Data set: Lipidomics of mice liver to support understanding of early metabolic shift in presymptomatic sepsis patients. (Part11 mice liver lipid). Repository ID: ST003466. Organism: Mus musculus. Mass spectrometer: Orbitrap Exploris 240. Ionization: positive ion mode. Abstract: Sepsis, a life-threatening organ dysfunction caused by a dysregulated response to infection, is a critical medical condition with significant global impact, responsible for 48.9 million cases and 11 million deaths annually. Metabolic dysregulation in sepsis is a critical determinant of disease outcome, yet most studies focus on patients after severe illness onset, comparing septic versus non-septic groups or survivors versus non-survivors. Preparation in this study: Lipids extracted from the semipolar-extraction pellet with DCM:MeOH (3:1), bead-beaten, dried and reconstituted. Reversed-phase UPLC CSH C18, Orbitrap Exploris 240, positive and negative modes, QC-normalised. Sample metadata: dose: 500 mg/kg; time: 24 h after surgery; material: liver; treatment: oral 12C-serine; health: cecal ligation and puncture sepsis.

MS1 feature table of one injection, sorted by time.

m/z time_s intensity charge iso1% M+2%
288.922 224 3.1e5 - - -
445.120 224 2.8e5 - - -
685.186 224 2.4e5 1 63 69
203.086 224 1.6e5 - - -
739.887 224 1.5e5 - - -
682.524 224 1.5e5 1 55 -
729.225 224 1.4e5 - - -
867.516 224 1.3e5 - - -
604.791 224 1.2e5 - - -
678.566 224 1.2e5 - - -
889.498 224 1.2e5 - - -
350.892 225 2.7e5 - - -
214.918 225 2.5e5 - - -
668.178 225 2.3e5 3 137 -
669.176 225 1.8e5 - - -
223.064 225 1.8e5 - - -
446.120 225 1.7e5 - - -
720.540 225 1.7e5 3 132 -
707.170 225 1.5e5 1 66 82
759.903 225 1.3e5 - - -
587.430 225 1.3e5 1 48 -
629.196 225 1.3e5 - - -
463.131 225 1.2e5 - - -
555.362 225 2.3e5 1 32 -
593.158 225 2.1e5 1 51 45
696.541 226 3.6e5 1 46 -
778.916 226 1.3e5 - - -
656.226 226 1.2e5 - - -
786.528 227 1.3e5 1 34 -
772.548 227 1.2e5 - - -
640.479 228 2.7e5 1 41 -
816.574 229 1.6e5 1 40 -
572.422 229 8.1e5 1 36 10
354.409 229 3.8e5 1 28 -
544.391 229 2.4e5 1 42 -
669.513 229 1.1e5 - - -
499.334 230 4.2e5 1 37 -
798.561 230 1.1e5 1 61 -
814.559 231 2.8e5 1 42 -
774.564 233 3.1e5 1 51 -
340.394 235 8.3e5 1 24 -
666.495 235 1.2e5 1 49 -
338.342 235 1.1e6 1 25 -
624.520 235 3.3e5 1 41 -
860.545 235 1.6e5 1 50 16
560.423 235 1.5e5 1 42 -
596.488 235 1.5e5 1 51 -
407.316 235 1.4e5 1 29 -
360.324 235 1.2e5 1 31 -
638.463 236 1.5e5 1 48 -
513.349 241 3.5e5 1 38 -
586.439 242 4.9e5 1 40 14
558.404 242 1.3e5 - - -
836.544 242 1.1e6 1 56 22
710.521 242 1.4e5 1 55 -
654.458 242 1.3e5 1 44 -
819.517 243 2.3e5 1 42 -
841.499 243 2.0e5 1 58 13
398.399 243 1.5e5 1 30 -
606.476 246 3.9e5 1 36 8
297.279 246 1.8e5 - - -
814.559 246 1.2e5 1 47 -
312.326 246 4.8e5 1 20 -
568.459 246 1.7e5 1 28 -
624.520 247 1.2e5 1 52 -
596.223 248 1.1e6 1 52 35
519.139 248 1.5e5 1 50 35
503.887 250 1.1e6 2 63 -
1006.769 250 2.6e5 1 61 24
336.260 250 1.5e5 3 59 -
624.484 250 1.2e5 1 36 -
606.476 254 1.3e5 1 35 -
812.544 256 2.1e5 1 46 -
802.539 256 1.2e5 1 47 -
822.565 260 1.5e5 1 46 25
643.420 260 1.4e5 - - -
698.497 260 1.2e5 1 58 -
726.531 261 3.4e5 1 53 17
670.468 261 3.4e5 1 46 18
576.466 261 2.5e5 1 34 -
762.180 261 1.9e5 1 75 62
666.495 262 1.2e5 - - -
778.538 264 4.7e5 1 45 10
503.887 264 4.2e5 2 62 -
1006.770 264 1.2e5 1 72 26
788.543 265 7.0e5 1 46 14
771.517 265 2.3e5 1 42 -
793.499 265 1.9e5 1 34 -
337.274 265 1.5e5 1 25 -
496.472 265 1.4e5 1 45 -
552.197 267 3.8e5 1 44 31
422.399 269 5.5e5 1 31 -
843.600 269 7.2e5 1 64 18
857.615 269 4.8e5 1 61 21
620.492 269 3.8e5 1 35 -
842.579 269 2.2e5 - - -
828.565 269 1.7e5 - - -
806.507 269 1.6e5 1 58 -
576.465 269 1.2e5 1 35 -
557.457 271 1.8e5 1 47 -
852.554 271 1.6e5 1 64 -
772.551 271 1.2e5 1 47 -
751.620 272 8.6e5 1 46 11
376.313 272 8.0e5 2 47 -
823.605 272 2.7e5 1 54 23
612.164 273 1.3e6 1 59 39
412.306 273 1.5e5 2 52 -
778.538 275 6.2e5 1 47 12
658.439 275 2.1e5 1 38 -
585.349 275 1.4e5 1 37 -
620.492 279 1.4e5 1 43 -
900.560 280 2.7e5 1 57 18
736.492 281 2.1e5 1 48 -
814.559 283 2.4e5 1 64 -
552.197 283 2.0e5 1 46 -
781.186 284 1.2e5 1 65 43
804.264 285 1.3e6 1 73 64
832.294 285 4.3e5 1 76 65
818.589 285 2.5e5 1 47 -
819.283 285 2.2e5 1 67 34
741.195 285 2.1e5 1 66 57
836.958 285 2.0e5 3 85 -
701.526 285 1.5e5 - - -
661.247 285 1.4e5 2 68 -
612.483 285 1.2e5 1 39 -
226.891 285 1.1e5 - - -
797.161 285 2.9e5 1 73 51
817.945 285 1.5e5 3 219 -
803.243 285 1.3e5 - - -
694.525 286 2.1e5 1 48 -
856.305 286 1.9e5 - - -
638.463 286 1.8e5 1 51 -
418.880 286 1.4e5 - - -
203.086 287 1.2e5 - - -
712.514 287 3.0e5 1 53 -
696.482 287 1.4e5 - - -
729.529 287 1.3e5 - - -
799.568 287 1.3e5 - - -
698.499 288 7.0e5 1 43 13
778.538 288 6.6e5 1 47 10
653.441 288 2.9e5 1 51 -
876.562 289 3.6e5 1 52 18
620.492 289 1.9e5 1 40 -
798.562 289 1.9e5 - - -
838.559 290 5.5e5 1 51 20
376.313 291 4.0e5 2 53 -
751.620 291 7.6e5 1 49 12
762.180 295 3.5e5 1 67 59
752.546 297 2.5e5 1 46 -
696.483 297 2.0e5 1 55 -
662.535 297 1.4e5 1 54 -
645.475 298 2.9e5 2 83 -
430.653 298 1.5e5 3 73 -
728.523 299 1.1e5 - - -
895.000 300 1.2e5 - - -
878.569 301 7.6e5 1 54 19
786.507 302 1.1e6 1 54 14
826.536 303 1.3e5 1 46 -
675.543 305 4.2e5 1 45 12
429.373 305 4.1e5 1 45 11
469.365 305 2.7e5 - - -
470.369 305 1.6e5 1 24 -
854.569 305 1.5e5 1 50 -
448.391 305 1.5e5 1 38 -
772.549 306 4.2e5 1 46 -
590.481 307 2.7e5 1 39 -
736.492 307 1.5e5 1 41 -
814.559 308 1.2e5 1 55 -
900.559 310 3.7e5 1 60 27
788.544 311 4.8e5 1 48 -
672.454 311 1.3e5 1 54 -
675.759 312 1.4e5 - - -
650.469 312 1.2e5 1 50 -
678.531 314 3.9e5 1 44 22
627.424 314 2.6e5 1 39 -
587.431 314 1.5e5 1 47 -
675.507 314 1.3e5 - - -
726.696 314 1.2e5 - - -
226.159 314 1.1e5 - - -
650.500 314 2.6e5 1 42 -
875.652 314 1.6e5 - - -
643.397 314 1.3e5 - - -
499.314 314 1.2e5 - - -
864.505 315 3.8e5 1 52 -
818.509 315 2.1e5 1 46 29
870.523 315 1.7e5 1 49 -
914.681 315 1.5e5 - - -
645.978 315 1.3e5 - - -
922.473 315 1.2e5 - - -
936.515 315 1.1e5 - - -
203.086 316 2.5e5 - - -
932.494 316 1.7e5 1 72 -
720.540 316 1.4e5 - - -
409.754 316 1.3e5 2 68 -
762.180 316 3.5e5 1 68 53
634.507 317 2.6e5 1 39 -
645.475 317 1.5e5 - - -
622.467 317 1.5e5 - - -
895.334 317 1.4e5 - - -
748.547 318 1.7e5 - - -
